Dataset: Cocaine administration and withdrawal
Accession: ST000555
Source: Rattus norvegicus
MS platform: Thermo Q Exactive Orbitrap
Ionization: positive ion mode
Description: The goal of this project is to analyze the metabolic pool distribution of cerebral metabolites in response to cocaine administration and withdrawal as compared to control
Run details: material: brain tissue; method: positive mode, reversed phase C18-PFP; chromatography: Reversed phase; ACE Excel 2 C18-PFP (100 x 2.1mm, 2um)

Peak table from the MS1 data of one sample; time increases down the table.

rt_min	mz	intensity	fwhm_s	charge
2.96	850.8	1.1e5	3	-
2.96	640.3	7.9e4	2	-
2.96	722.3	7.8e4	4	-
2.96	580.0	6.3e4	2	-
2.96	653.7	5.5e4	4	-
2.96	716.3	4.9e4	3	-
2.96	686.7	4.4e4	4	-
2.96	832.2	4.0e4	8	-
2.96	755.5	3.6e4	2	-
2.96	796.9	3.1e4	2	-
2.96	899.7	3.1e4	2	-
2.96	884.4	3.0e4	3	-
2.96	936.8	2.9e4	2	-
2.96	923.4	2.8e4	3	-
2.96	113.2	2.6e4	81	-
2.96	659.2	2.6e4	4	-
2.97	600.8	1.2e5	4	-
2.97	632.7	1.1e5	3	1
2.97	851.4	5.9e4	3	-
2.97	695.6	5.7e4	4	-
2.97	790.8	4.2e4	4	-
2.97	656.2	3.8e4	4	-
2.97	862.2	3.0e4	2	-
2.97	917.6	2.9e4	4	-
2.97	682.1	7.2e4	3	-
2.97	668.0	3.6e4	4	-
2.97	652.7	3.6e4	3	-
2.97	835.2	3.1e4	3	-
2.97	868.2	2.7e4	2	-
2.97	262.1	2.7e4	3	-
2.98	729.8	9.3e4	3	1
2.98	611.4	6.1e4	4	-
2.98	722.9	5.8e4	4	-
2.98	800.8	5.8e4	7	-
2.98	696.5	5.0e4	3	-
2.98	649.9	4.5e4	6	-
2.98	689.2	4.5e4	5	-
2.98	655.6	3.9e4	4	-
2.98	725.8	3.6e4	6	-
2.98	646.6	3.3e4	6	-
2.98	747.3	3.2e4	3	1
2.98	871.1	2.8e4	8	-
2.98	775.3	2.8e4	4	-
2.98	823.2	2.7e4	2	-
2.98	965.5	2.7e4	5	-
2.99	279.2	1.0e5	2	-
2.99	841.6	8.5e4	3	1
2.99	606.7	6.6e4	4	-
2.99	800.4	6.0e4	7	-
2.99	601.3	5.9e4	2	-
2.99	280.2	5.5e4	2	-
2.99	661.0	4.8e4	4	-
2.99	628.0	4.8e4	5	-
2.99	802.7	4.8e4	3	-
2.99	212.4	4.4e4	4	-
2.99	814.8	3.8e4	5	-
2.99	224.1	3.6e4	6	-
2.99	685.3	3.5e4	6	-
2.99	874.9	3.4e4	9	-
2.99	948.3	3.2e4	3	-
2.99	627.0	2.9e4	5	-
2.99	573.8	2.9e4	4	-
2.99	487.7	2.9e4	3	-
2.99	751.3	2.7e4	4	-
2.99	281.2	2.6e4	2	-
2.99	711.4	9.0e4	3	1
2.99	598.2	6.4e4	4	-
2.99	650.8	6.1e4	4	-
2.99	612.5	5.5e4	5	-
2.99	841.0	4.8e4	3	-
2.99	745.3	3.6e4	8	-
2.99	333.3	2.6e4	2	-
2.99	317.3	2.6e4	4	-
3.00	637.1	8.2e4	3	-
3.00	627.5	5.3e4	4	-
3.00	569.3	5.3e4	4	-
3.00	796.1	5.0e4	9	-
3.00	571.7	4.5e4	2	-
3.00	603.0	4.0e4	3	-
3.00	898.7	3.9e4	3	-
3.00	863.9	3.5e4	4	-
3.00	845.2	3.5e4	14	-
3.00	225.2	3.4e4	4	-
3.00	840.5	3.2e4	9	-
3.00	853.7	2.9e4	3	-
3.01	237.2	1.1e5	2	1
3.01	95.2	7.2e4	10	-
3.01	346.3	6.4e4	2	-
3.01	762.9	4.3e4	7	-
3.01	572.5	4.1e4	2	-
3.01	702.8	4.0e4	3	-
3.01	559.6	3.9e4	6	-
3.01	884.0	3.8e4	2	1
3.01	861.4	3.6e4	4	-
3.01	681.0	3.5e4	5	-
3.01	593.7	2.9e4	8	-
3.01	349.2	2.8e4	2	-
3.01	833.4	2.8e4	5	-
3.01	889.2	2.8e4	2	-
3.01	347.3	5.3e4	2	-
3.01	692.6	4.8e4	5	-
3.01	899.4	4.0e4	3	-
3.01	808.2	3.9e4	6	-
3.01	781.9	3.9e4	7	-
3.01	966.2	3.4e4	10	-
3.01	348.3	3.3e4	3	-
3.01	901.1	2.7e4	2	-
3.01	462.2	2.7e4	2	-
3.02	897.4	6.4e4	4	-
3.02	211.2	6.3e4	4	-
3.02	760.1	6.0e4	12	-
3.02	584.2	5.4e4	4	-
3.02	608.5	4.6e4	2	-
3.02	943.5	3.8e4	4	-
3.02	797.2	3.3e4	2	-
3.02	554.4	3.1e4	3	-
3.03	744.4	9.6e4	4	-
3.03	678.7	7.7e4	4	-
3.03	707.8	7.7e4	4	-
3.03	755.9	7.0e4	4	-
3.03	765.6	6.2e4	6	-
3.03	592.3	5.9e4	4	-
3.03	982.7	3.3e4	3	-
3.03	938.9	3.2e4	4	-
3.03	322.2	3.2e4	2	-
3.03	713.4	3.1e4	4	-
3.03	779.7	3.1e4	2	-
3.03	587.3	3.0e4	4	-
3.03	622.4	3.0e4	3	-
3.03	772.7	5.8e4	2	-
3.03	674.1	5.8e4	3	-
3.03	718.7	4.9e4	5	-
3.03	769.3	4.9e4	5	-
3.03	358.3	3.9e4	2	-
3.03	805.0	3.7e4	4	-
3.03	566.6	3.3e4	2	-
3.03	825.3	2.7e4	3	-
3.04	770.0	1.1e5	3	-
3.04	548.6	1.0e5	2	-
3.04	778.0	9.3e4	5	-
3.04	776.6	7.1e4	3	-
3.04	780.5	6.1e4	5	1
3.04	783.5	5.6e4	2	-
3.04	666.3	5.4e4	2	1
3.04	821.4	5.3e4	5	-
3.04	724.7	4.9e4	2	-
3.04	950.3	3.4e4	2	1
3.04	668.9	3.1e4	8	-
3.04	702.0	2.7e4	4	-
3.04	984.4	2.6e4	4	-
3.05	719.5	1.0e5	2	-
3.05	720.3	9.2e4	1	-
3.05	854.8	8.2e4	3	-
3.05	784.1	6.5e4	5	-
3.05	550.3	6.2e4	2	1
3.05	778.5	4.7e4	3	-
3.05	618.3	4.6e4	4	-
3.05	819.4	4.5e4	6	-
3.05	775.9	4.4e4	6	-
3.05	669.9	3.8e4	3	-
3.05	332.3	3.3e4	3	-
3.05	604.7	2.9e4	3	-
3.05	999.7	2.7e4	5	-
3.05	741.9	1.1e5	3	1
3.05	788.9	7.4e4	8	-
3.05	794.6	6.9e4	2	-
3.05	749.5	4.7e4	5	-
3.05	600.0	3.9e4	5	-
3.05	792.1	3.6e4	4	-
3.05	999.5	3.3e4	4	-
3.05	232.2	3.2e4	3	-
3.05	473.4	2.9e4	3	-
3.06	795.5	7.9e4	5	-
3.06	788.4	7.9e4	4	-
3.06	578.6	7.4e4	3	-
3.07	774.7	8.9e4	5	-
3.07	776.9	8.4e4	2	-
3.07	481.4	5.1e4	2	-
3.07	746.5	3.8e4	4	-
3.07	806.0	3.7e4	6	-
3.07	858.5	3.3e4	6	-
3.07	969.1	2.9e4	2	-
3.07	624.2	2.9e4	3	-
3.07	726.6	2.9e4	2	-
3.07	553.7	2.9e4	3	-
3.07	967.7	2.9e4	2	-
3.07	753.4	1.1e5	2	-
3.07	764.5	6.3e4	2	-
3.07	711.4	4.8e4	4	-
3.07	797.1	4.4e4	3	-
3.07	585.2	3.7e4	4	-
3.07	747.8	3.6e4	2	-
3.07	612.2	2.9e4	4	-
3.08	774.3	1.0e5	5	1
3.08	702.3	1.0e5	4	1
3.08	877.4	8.7e4	2	-
3.08	763.2	7.5e4	4	-
3.08	619.8	6.6e4	3	-
3.08	803.0	6.1e4	3	-
3.08	637.0	5.7e4	2	1
3.08	588.6	5.0e4	3	-
3.08	772.2	4.8e4	7	-
3.08	745.9	4.6e4	5	-
3.08	610.9	4.6e4	2	-
3.08	853.2	4.4e4	3	-
3.08	790.2	4.2e4	2	-
3.08	807.3	4.2e4	2	-
3.08	620.5	3.8e4	5	-
3.08	884.8	3.1e4	2	-
3.08	947.5	2.9e4	5	-
3.08	645.4	2.8e4	2	-
3.08	834.8	2.8e4	5	-
3.08	600.4	2.6e4	4	-
3.09	802.0	4.9e4	2	-
3.09	817.3	4.7e4	3	-
3.09	748.7	4.1e4	4	-
3.09	599.5	4.1e4	4	-
3.09	645.8	3.8e4	11	-
3.09	687.9	3.2e4	4	-
3.09	881.3	2.9e4	4	-
3.09	882.5	2.8e4	2	-
3.10	156.1	8.0e4	2	-
3.10	827.4	6.7e4	5	-
3.10	817.7	6.3e4	4	1
3.10	931.5	5.2e4	6	-
3.10	653.8	4.2e4	2	-
3.10	842.5	4.1e4	6	-
3.10	782.7	4.1e4	2	-
3.10	789.5	4.0e4	6	-
3.10	845.6	3.6e4	4	-
3.10	872.0	3.1e4	6	-
3.10	681.4	2.9e4	4	-
3.10	573.9	2.8e4	2	-
3.10	171.0	1.1e5	2	-
3.10	701.1	9.6e4	2	-
3.10	138.2	9.2e4	2	-
3.10	660.0	7.6e4	3	-
3.10	968.6	7.2e4	2	-
3.10	785.0	6.9e4	3	-
3.10	799.8	5.7e4	5	-
3.10	906.9	5.5e4	2	-
3.10	847.7	5.0e4	4	-
3.10	686.0	4.4e4	4	-
3.10	807.0	4.3e4	3	-
3.10	155.1	4.1e4	36	-
3.10	853.5	4.1e4	3	-
3.10	849.5	4.0e4	4	-
3.10	682.8	3.6e4	3	-
3.10	875.3	3.3e4	3	-
3.10	857.5	3.2e4	3	-
3.10	963.3	3.1e4	9	-
3.10	917.6	2.6e4	4	1
3.10	883.4	2.6e4	2	-
3.10	664.9	2.6e4	5	-
3.11	810.3	1.1e5	4	-
3.11	454.9	1.1e5	2	-
3.11	993.2	7.8e4	2	1
3.11	348.1	6.5e4	2	1
3.11	798.1	6.1e4	3	1
3.11	769.1	5.3e4	2	-
3.11	638.8	5.0e4	5	-
3.11	565.3	4.6e4	2	-
3.11	744.4	4.5e4	2	-
3.11	835.7	4.1e4	4	-
3.11	656.7	4.0e4	3	-
3.11	672.0	3.8e4	4	-
3.11	836.7	3.7e4	3	-
3.11	690.7	3.5e4	2	-
3.11	948.5	2.9e4	4	-
3.11	859.6	2.8e4	3	-
3.11	884.4	2.8e4	2	-
3.11	819.7	2.8e4	6	-
3.11	273.2	2.8e4	2	-
3.11	633.7	2.7e4	9	-
3.11	684.3	1.1e5	2	-
3.11	826.5	8.7e4	5	-
3.11	691.7	7.1e4	3	1
3.11	747.3	5.6e4	5	-
3.11	618.6	4.9e4	4	-
3.11	863.1	3.8e4	5	1
3.11	697.3	3.4e4	2	-
3.11	674.1	2.8e4	5	-
3.12	809.6	7.0e4	5	-
3.12	771.7	6.9e4	2	-
3.12	773.6	5.8e4	4	-
3.12	708.1	5.3e4	3	-
3.12	926.0	5.2e4	4	1
3.12	843.5	5.2e4	2	1
3.12	805.1	5.0e4	2	-
3.12	561.2	4.7e4	3	1
3.12	746.9	4.7e4	9	-
3.12	860.3	3.8e4	3	-
3.12	293.2	3.7e4	2	-
3.12	617.8	3.6e4	2	-
3.12	783.7	3.1e4	7	-
3.12	793.0	3.0e4	4	-
3.12	346.2	2.8e4	2	-
3.12	910.1	2.7e4	5	-
3.12	304.2	2.6e4	2	-
3.13	925.7	5.0e4	3	1
3.13	188.1	3.9e4	5	-
3.13	740.0	3.9e4	6	-
3.13	943.6	3.7e4	4	-
3.13	506.3	3.4e4	3	-
3.13	648.0	3.1e4	4	-
3.13	883.8	2.8e4	3	-
3.13	900.3	2.7e4	4	-
3.14	605.9	9.4e4	3	-
3.14	908.7	8.8e4	2	-
3.14	561.6	5.1e4	3	-
3.14	751.4	4.4e4	4	-
3.14	707.6	4.3e4	3	-
3.14	734.9	2.9e4	6	-
3.14	848.3	5.4e4	3	-
3.14	540.2	5.0e4	2	-
3.14	977.8	3.6e4	5	-
3.14	307.3	3.2e4	3	-
3.14	717.9	3.0e4	4	-
3.14	725.4	2.8e4	9	-
3.15	748.3	6.5e4	4	1
3.15	594.4	6.2e4	2	-
3.15	705.4	4.2e4	4	-
3.15	644.9	4.0e4	5	-
3.15	228.1	3.9e4	4	-
3.15	735.8	3.6e4	4	-
3.15	584.4	3.3e4	3	-
3.15	597.6	3.1e4	4	-
3.15	826.2	2.8e4	3	-
3.16	187.0	7.7e4	32	-
3.16	176.1	3.3e4	11	-
3.16	781.2	3.1e4	7	-
3.16	736.6	8.8e4	3	-
3.16	359.3	3.2e4	2	-
3.17	839.2	5.7e4	3	1
3.17	603.2	5.6e4	2	-
3.17	767.2	2.8e4	3	-
3.18	791.9	1.1e5	2	1
3.18	816.2	6.5e4	4	-
3.18	903.7	5.3e4	3	-
3.18	583.6	5.2e4	2	-
3.18	806.3	4.1e4	3	-
3.18	712.5	3.9e4	2	-
3.18	661.2	3.6e4	3	-
3.18	773.3	3.3e4	2	-
3.18	890.6	3.3e4	2	-
3.18	515.8	3.1e4	2	-
3.18	525.5	3.1e4	3	-
3.18	738.8	2.9e4	4	-
3.18	789.2	2.6e4	3	-
3.18	764.5	1.1e5	2	-
3.18	815.5	9.8e4	2	1
3.18	698.1	6.9e4	3	-
3.18	732.5	6.3e4	4	-
3.18	588.0	5.4e4	4	-
3.18	730.3	4.1e4	4	-
3.18	362.2	4.0e4	2	-
3.18	712.8	3.9e4	4	-
3.18	361.1	3.8e4	2	-
3.18	794.3	3.6e4	4	-
3.18	726.4	3.4e4	2	-
3.18	756.2	3.0e4	4	-
3.18	954.9	3.0e4	3	-
3.18	755.2	2.8e4	4	-
3.19	174.1	8.3e4	2	-
3.19	191.1	3.2e4	18	-
3.19	777.5	3.1e4	3	-
3.19	914.6	3.0e4	3	1
3.19	775.9	2.7e4	7	-
3.19	943.7	2.6e4	2	1
3.19	907.5	2.6e4	6	-
3.20	218.2	1.1e5	2	-
3.20	241.1	1.0e5	2	1
3.20	901.3	8.5e4	2	-
3.20	940.8	5.9e4	2	1
3.20	250.2	5.7e4	2	-
3.20	313.1	5.2e4	2	-
3.20	775.3	4.5e4	3	-
3.20	833.9	3.9e4	4	-
3.20	900.1	3.5e4	3	-
3.20	641.2	3.5e4	2	-
3.20	726.1	3.4e4	4	-
3.20	232.2	3.4e4	5	-
3.20	988.6	3.3e4	3	-
3.20	709.8	3.1e4	4	-
3.20	808.5	3.1e4	3	-
3.20	870.9	2.8e4	4	-
3.20	957.3	2.7e4	5	-
3.20	761.8	1.0e5	2	-
3.20	705.9	6.8e4	4	-
3.20	704.4	6.5e4	2	-
3.20	723.8	6.4e4	3	-
3.20	939.5	4.4e4	2	-
3.20	778.1	3.4e4	3	-
3.20	733.6	3.3e4	4	-
3.20	951.2	3.0e4	3	1
3.20	698.9	3.0e4	4	-
3.20	788.4	2.9e4	4	-
3.20	370.3	2.7e4	2	-
3.20	610.7	2.6e4	2	-
3.21	495.2	4.9e4	2	-
